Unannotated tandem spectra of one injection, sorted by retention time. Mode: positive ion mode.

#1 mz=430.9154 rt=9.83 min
Abundant [above 33% of base peak]: 158.963	226.951	429.284
Less abundant [8-33%]: 90.978	133.067	216.125	216.923	256.011	294.943	365.136	428.311	428.344
Low abundance [below 8%]: 78.978	169.037	191.007	192.094	204.138	219.059	221.022	236.136	248.057	259.995	284.819	304.974	319.184	328.938	337.137	360.969	361.155	365.014	370.208	387.987	391.182	411.393	414.294	428.215

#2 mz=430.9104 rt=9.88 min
Abundant [above 33% of base peak]: 226.952	429.279
Less abundant [8-33%]: 90.977	129.057	158.965	365.141	428.311	429.310
Low abundance [below 8%]: 80.948	82.942	87.974	101.070	137.090	148.938	162.997	165.924	166.086	191.003	195.970	216.912	217.074	228.983	250.879	272.965	317.869	326.159	340.951	345.246	363.200	363.938	365.002	372.220	408.943	428.261	429.181	429.213

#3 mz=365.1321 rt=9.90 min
Abundant [above 33% of base peak]: 365.134
Less abundant [8-33%]: 90.977	158.965	226.950
Low abundance [below 8%]: 147.015	161.020	162.995	184.891	191.011	193.088	193.987	213.190	214.000	226.916	227.956	228.942	230.959	241.009	241.045	243.099	250.879	252.095	261.156	276.713	281.023	295.013	296.988	297.124	304.163	305.210	345.197	353.362	363.135	363.174	363.241	363.279

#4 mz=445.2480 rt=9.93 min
Abundant [above 33% of base peak]: 443.330
Less abundant [8-33%]: 80.948	90.973	123.048	139.045	179.106	183.064	207.101	278.090	312.967	331.945	389.165	399.248	400.962	443.223
Low abundance [below 8%]: 135.004	148.010	168.041	187.030	193.013	195.973	208.238	235.970	237.106	244.888	255.008	255.106	258.983	271.116	299.166	305.027	341.190	386.969	400.241	425.305	443.182

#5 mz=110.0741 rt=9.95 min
Abundant [above 33% of base peak]: 110.072
Low abundance [below 8%]: 83.060	97.011

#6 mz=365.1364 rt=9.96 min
Abundant [above 33% of base peak]: 365.136
Less abundant [8-33%]: 90.976	158.963	226.951
Low abundance [below 8%]: 80.948	87.977	123.042	129.990	151.114	160.046	162.995	170.028	182.889	195.081	216.925	229.005	229.040	232.980	237.118	294.937	297.011	297.969	298.027	298.969	299.093	301.912	335.274	345.169	363.214	363.255

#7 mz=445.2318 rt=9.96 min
Abundant [above 33% of base peak]: 443.332
Less abundant [8-33%]: 184.977	195.972	205.070	226.944	233.029	263.954	287.097	311.138	315.090	348.130	371.158	399.242	400.251	443.220
Low abundance [below 8%]: 90.974	95.047	118.972	147.018	171.021	175.030	177.026	183.059	188.986	190.898	235.964	245.008	294.841	311.932	327.217	329.028	330.121	334.111	369.403	402.055	439.899

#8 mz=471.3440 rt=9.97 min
Abundant [above 33% of base peak]: 105.001	148.014	173.989	244.092	258.996	259.130	304.980	334.978	337.111	429.272	450.768	469.347
Less abundant [8-33%]: 151.970	164.919	176.080	176.972	189.051	190.020	200.951	205.049	216.000	231.981	233.028	235.026	283.257	286.811	295.149	303.093	310.960	311.111	336.925	338.107	340.965	344.215	385.170	425.960

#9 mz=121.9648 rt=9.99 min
Abundant [above 33% of base peak]: 121.965
Less abundant [8-33%]: 107.061
Low abundance [below 8%]: 95.059

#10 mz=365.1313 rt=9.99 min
Abundant [above 33% of base peak]: 90.977	158.964	226.948
Less abundant [8-33%]: 90.956	111.153	162.993	184.890	228.955	233.025	243.102	274.198	363.204
Low abundance [below 8%]: 137.054	161.019	162.019	162.968	170.028	199.987	216.924	227.951	231.095	258.884	278.955	280.236	297.067	363.258

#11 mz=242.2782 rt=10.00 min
Abundant [above 33% of base peak]: 90.975	97.065	158.959	169.195	172.980	175.015	225.141	228.089	228.901
Less abundant [8-33%]: 107.971	175.951	195.970

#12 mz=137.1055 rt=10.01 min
Abundant [above 33% of base peak]: 137.108
Less abundant [8-33%]: 96.080	109.079	110.069	121.079
Low abundance [below 8%]: 94.066	120.078	122.087

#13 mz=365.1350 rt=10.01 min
Abundant [above 33% of base peak]: 365.134
Less abundant [8-33%]: 90.976	226.951
Low abundance [below 8%]: 82.944	87.046	135.004	139.081	140.976	142.904	148.936	158.964	162.997	184.884	189.955	227.951	230.016	237.973	239.064	243.088	289.134	295.151	295.904	296.137	298.948	303.196	306.176	307.195	311.037	319.038	321.916	322.975	332.235	345.125	362.261	363.180	363.255

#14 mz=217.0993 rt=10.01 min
Abundant [above 33% of base peak]: 80.945	90.978	148.099
Less abundant [8-33%]: 119.064	123.089	215.126

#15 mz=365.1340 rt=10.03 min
Abundant [above 33% of base peak]: 365.137
Less abundant [8-33%]: 90.977	158.965	226.953
Low abundance [below 8%]: 80.947	123.040	157.846	159.974	168.039	179.049	190.023	193.082	193.152	219.021	227.029	228.954	230.043	230.993	232.093	235.964	243.099	248.967	265.118	277.982	295.051	295.128	296.119	296.991	298.971	305.217	309.166	309.227	322.304	350.170	363.173	363.258

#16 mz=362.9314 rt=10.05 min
Abundant [above 33% of base peak]: 90.977	158.964	226.950
Less abundant [8-33%]: 183.097	255.108	361.144	361.235
Low abundance [below 8%]: 80.948	159.969	165.090	178.008	179.089	184.895	185.051	191.095	207.080	213.009	213.975	216.011	217.079	221.156	225.065	226.993	227.129	243.102	259.008	295.129	300.164	306.176	321.142	340.995	347.144	359.842	361.312

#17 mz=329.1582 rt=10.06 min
Abundant [above 33% of base peak]: 329.159
Less abundant [8-33%]: 90.975	123.018	138.067	158.971	162.988	213.985	240.979	283.151
Low abundance [below 8%]: 87.977	104.992	124.089	127.109	148.008	158.944	183.060	184.982	188.044	195.008	205.042	216.924	230.888	256.096	260.971	263.958	269.127	287.233	309.137	327.380

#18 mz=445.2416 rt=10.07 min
Abundant [above 33% of base peak]: 443.333	445.240
Less abundant [8-33%]: 195.970	316.104	333.111	443.298
Low abundance [below 8%]: 135.005	147.014	158.969	163.041	184.945	206.990	213.982	217.949	226.951	243.943	256.066	260.029	263.955	287.096	298.016	308.115	311.090	315.095	318.917	345.183	375.002	375.049	389.158	390.695	396.453	398.962	399.228	400.259	409.289	443.258

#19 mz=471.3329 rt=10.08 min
Abundant [above 33% of base peak]: 471.331
Less abundant [8-33%]: 135.004	195.971	233.030	468.216
Low abundance [below 8%]: 129.991	147.013	170.034	200.930	205.087	218.913	226.952	230.160	264.971	270.953	307.141	308.154	337.109	345.241	372.961	377.024	400.991	427.248	468.386	469.235	469.290	469.376

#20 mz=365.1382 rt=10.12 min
Abundant [above 33% of base peak]: 365.137
Less abundant [8-33%]: 90.977	158.964	226.951
Low abundance [below 8%]: 86.990	94.035	119.045	121.062	170.029	193.077	193.987	199.071	207.097	209.071	219.172	226.906	227.957	243.095	246.962	254.040	255.060	282.071	294.942	295.227	296.990	303.165	307.147	320.867	346.279	363.146	363.205	363.253	363.296

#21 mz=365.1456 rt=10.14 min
Abundant [above 33% of base peak]: 90.976	158.964	226.950
Less abundant [8-33%]: 80.945	107.969	123.044	135.024	163.076	179.110	253.137	279.156	306.178	354.792	363.144	363.218	363.251
Low abundance [below 8%]: 158.941	170.951	177.093	199.002	221.040	231.054	243.100	249.109	277.905	278.191	298.170	300.150	305.229	361.448	363.185

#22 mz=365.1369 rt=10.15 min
Abundant [above 33% of base peak]: 365.136
Less abundant [8-33%]: 90.977	158.963	226.951
Low abundance [below 8%]: 87.977	101.074	108.994	121.061	162.997	164.082	173.977	177.075	190.008	200.112	205.084	224.102	226.921	227.026	230.983	232.090	237.108	243.088	250.134	265.154	295.113	296.868	297.119	298.975	299.044	305.192	309.162	311.150	361.387	363.140	363.178	363.211

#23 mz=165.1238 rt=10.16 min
Abundant [above 33% of base peak]: 124.086
Less abundant [8-33%]: 107.062	123.090	125.084	148.087
Low abundance [below 8%]: 80.947	85.040	97.074	109.076	122.081	137.106	147.090	149.067

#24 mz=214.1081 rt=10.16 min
Abundant [above 33% of base peak]: 105.060	134.068	146.080	147.074	157.075	173.072	196.090

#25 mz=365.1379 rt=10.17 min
Abundant [above 33% of base peak]: 365.137
Less abundant [8-33%]: 158.963
Low abundance [below 8%]: 90.977	95.085	123.002	147.021	151.080	161.020	162.994	179.080	182.151	191.027	193.076	202.900	207.217	219.064	226.947	233.016	243.097	257.005	263.200	267.126	269.137	294.997	295.121	296.115	297.132	297.751	308.178	308.330	319.200	320.176	321.911	347.152	363.173	363.215

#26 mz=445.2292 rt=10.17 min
Abundant [above 33% of base peak]: 443.300	443.335
Less abundant [8-33%]: 87.977	90.976	107.966	123.028	128.955	147.013	168.034	170.968	179.055	184.884	205.959	213.975	217.041	234.029	237.112	243.122	249.024	249.071	250.124	263.956	276.027	309.279	313.876	313.996	330.138	331.947	341.192	359.233	375.079	389.161	399.228	442.196	443.227	443.264

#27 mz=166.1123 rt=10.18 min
Abundant [above 33% of base peak]: 124.087
Less abundant [8-33%]: 125.082	148.089
Low abundance [below 8%]: 81.043	83.063	84.044	85.041	95.060	96.079	97.072	123.089	126.073	126.092	131.061	149.090	151.010

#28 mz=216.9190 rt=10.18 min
Abundant [above 33% of base peak]: 80.948
Less abundant [8-33%]: 90.976	132.057	215.136
Low abundance [below 8%]: 132.006	133.075	146.090	215.038

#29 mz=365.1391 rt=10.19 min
Abundant [above 33% of base peak]: 365.136
Less abundant [8-33%]: 90.977	158.965	226.951
Low abundance [below 8%]: 87.978	90.960	91.054	91.984	105.028	108.055	129.989	141.088	146.999	148.003	158.894	163.007	170.028	176.968	177.128	180.056	183.068	185.891	195.973	201.093	221.135	230.995	237.145	244.088	253.933	278.241	279.157	298.058	306.176	363.139	363.209	363.292

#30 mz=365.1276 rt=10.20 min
Abundant [above 33% of base peak]: 90.976	158.964	226.954
Less abundant [8-33%]: 100.120	162.997	209.106	227.952	230.950	263.963	269.014	297.006	307.156	309.164	363.128	363.179
Low abundance [below 8%]: 82.943	129.973	146.994	165.153	209.078	221.967	229.012	230.986	238.105	243.103	247.101	269.990	270.997	273.950	291.236	298.968	299.047	321.920	340.930	361.266

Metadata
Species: Homo sapiens
MS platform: impact
Extract: ethanol-water (9:1)
Material: feces
Clinical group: healthy
Time: day 6
Method: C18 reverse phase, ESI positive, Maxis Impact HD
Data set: Malawi Legume Study
Repository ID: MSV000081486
